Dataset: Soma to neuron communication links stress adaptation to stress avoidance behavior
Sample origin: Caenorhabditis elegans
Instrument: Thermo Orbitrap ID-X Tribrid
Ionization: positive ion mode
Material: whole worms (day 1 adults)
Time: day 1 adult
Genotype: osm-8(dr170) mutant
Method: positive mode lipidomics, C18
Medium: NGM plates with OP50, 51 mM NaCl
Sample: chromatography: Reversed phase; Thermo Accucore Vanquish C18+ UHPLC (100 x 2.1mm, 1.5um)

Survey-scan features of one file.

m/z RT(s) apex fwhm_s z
921.7048 662 1.1e5 8 -
832.0770 664 2.1e5 8 -
924.5690 664 1.5e5 9 -
1241.3634 664 1.2e5 6 -
937.6994 664 1.2e5 6 -
820.6255 665 4.3e5 8 -
858.5397 665 1.9e5 9 1
907.6898 665 1.8e5 12 1
820.5050 665 9.9e4 6 -
664.4915 669 1.7e5 9 1
269.1387 669 1.2e5 79 -
404.3007 670 9.4e4 14 -
482.4931 672 1.3e5 6 -
522.5971 672 1.1e5 9 -
793.5713 673 2.2e5 11 -
837.6199 673 1.7e5 9 1
652.4491 673 1.6e5 6 -
607.3913 673 1.6e5 8 -
624.4179 673 1.1e5 6 -
818.5669 675 6.9e5 15 1
780.5512 675 6.1e5 11 1
819.5866 675 3.0e5 9 -
847.6170 675 1.4e5 6 -
748.5283 675 1.1e5 8 -
824.5412 675 9.7e4 11 -
816.6227 676 4.0e5 11 1
774.5042 676 2.4e5 8 -
717.5907 678 6.3e5 11 1
854.6382 678 4.2e5 12 1
778.5382 678 4.0e5 15 1
750.5043 678 1.2e5 12 -
784.5469 679 2.1e5 12 1
1474.0843 681 3.0e5 11 1
871.6899 681 1.8e5 11 1
822.5405 681 1.8e5 11 1
785.5402 681 1.7e5 11 -
901.7005 681 1.2e5 6 -
768.5516 682 7.9e5 11 1
784.6224 682 6.0e5 8 -
804.6226 682 4.6e5 11 1
807.0698 682 1.8e5 8 -
795.5757 682 1.5e5 11 2
888.5691 682 1.4e5 8 1
784.6463 682 1.2e5 9 -
776.5677 682 1.1e5 6 2
1492.1323 682 9.7e4 6 1
680.5246 685 2.4e5 14 1
712.4880 685 1.5e5 18 -
466.4619 688 1.5e5 8 -
695.4842 688 9.6e4 9 -
823.6042 691 3.6e5 24 1
738.5051 691 1.5e5 9 -
770.0614 694 1.7e5 6 -
1486.0846 694 1.7e5 8 1
759.5271 694 1.6e5 9 -
796.5261 694 1.1e5 8 1
845.6744 696 2.2e5 9 -
936.6198 696 1.6e5 9 -
347.2259 699 1.1e5 26 -
751.6195 700 7.1e5 9 1
352.2331 700 3.4e5 21 -
437.3456 700 2.6e5 24 -
290.1963 700 2.3e5 23 -
450.3062 700 1.8e5 23 -
792.5738 700 1.7e5 20 1
376.2694 700 1.6e5 29 -
366.2487 700 1.6e5 21 -
336.2381 700 1.3e5 24 -
776.5796 700 1.2e5 12 -
421.2547 700 1.0e5 23 -
414.2697 700 1.0e5 38 -
788.5202 702 1.5e5 6 -
794.5331 702 1.2e5 12 -
433.2544 702 9.4e4 21 -
690.5073 703 3.3e5 11 -
592.4574 703 2.6e5 8 -
616.5877 703 1.5e5 6 -
644.6191 703 1.2e5 6 -
720.5544 703 1.1e5 8 -
818.5668 705 4.9e5 11 1
854.6383 705 3.8e5 6 1
658.5981 705 3.5e5 8 1
469.4979 705 3.2e5 9 -
599.5611 705 1.6e5 6 -
433.4768 705 1.5e5 6 -
800.5208 705 9.7e4 6 -
770.5695 707 3.0e5 11 -
894.6072 707 9.7e4 9 -
613.5401 708 7.9e5 9 1
753.5550 708 4.0e5 11 1
1366.1474 708 1.9e5 8 1
830.5675 708 1.7e5 12 1
630.5672 708 1.6e5 8 -
635.5222 708 1.4e5 9 -
732.5546 708 9.6e4 11 -
1140.9065 710 4.6e5 9 2
791.5693 710 2.7e5 14 -
854.7335 710 2.3e5 11 1
1499.1749 710 1.9e5 11 -
782.0734 710 1.9e5 8 -
